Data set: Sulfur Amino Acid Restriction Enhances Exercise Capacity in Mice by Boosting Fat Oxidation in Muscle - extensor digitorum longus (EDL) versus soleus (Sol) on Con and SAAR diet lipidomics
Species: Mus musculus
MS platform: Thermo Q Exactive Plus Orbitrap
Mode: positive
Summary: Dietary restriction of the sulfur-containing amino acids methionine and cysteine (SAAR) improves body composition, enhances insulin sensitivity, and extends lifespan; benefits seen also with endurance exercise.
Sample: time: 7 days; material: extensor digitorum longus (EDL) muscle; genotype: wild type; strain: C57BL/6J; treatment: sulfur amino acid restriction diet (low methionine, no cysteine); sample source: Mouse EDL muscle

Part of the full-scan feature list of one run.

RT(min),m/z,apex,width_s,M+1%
9.02,750.442,3.2e5,13,-
9.02,695.413,2.8e5,13,48
9.04,540.447,1.2e6,14,31
9.04,508.472,6.5e5,30,35
9.04,315.232,5.1e5,27,-
9.04,255.232,5.0e5,13,-
9.07,357.278,1.0e6,21,25
9.07,277.213,9.8e5,8,-
9.07,822.500,3.3e5,11,51
9.07,348.289,3.0e5,18,-
9.09,418.331,4.8e5,11,-
9.09,337.346,3.1e5,14,-
9.11,263.237,2.0e6,37,-
9.11,325.213,1.2e6,16,22
9.11,402.336,1.0e6,18,26
9.11,333.315,5.8e5,17,24
9.11,376.321,5.5e5,20,-
9.11,341.208,4.1e5,11,-
9.11,390.336,3.5e5,27,-
9.11,504.306,3.3e5,10,-
9.14,550.387,5.3e5,11,36
9.14,324.232,2.9e5,8,-
9.16,362.186,2.4e6,10,22
9.16,496.421,1.5e6,14,27
9.16,425.287,5.2e5,11,-
9.16,804.489,4.2e5,11,49
9.16,450.430,3.6e5,13,-
9.16,379.238,2.7e5,7,-
9.18,420.331,1.4e6,11,19
9.18,422.370,4.3e5,24,-
9.18,791.560,3.3e5,13,76
9.18,502.410,3.2e5,13,-
9.18,413.208,3.0e5,10,-
9.18,282.279,2.9e5,10,-
9.21,468.441,7.6e5,24,31
9.21,712.454,3.2e5,14,-
9.21,520.473,2.8e5,24,-
9.23,259.242,1.5e6,14,20
9.23,269.247,1.3e6,11,16
9.23,315.174,1.1e6,10,27
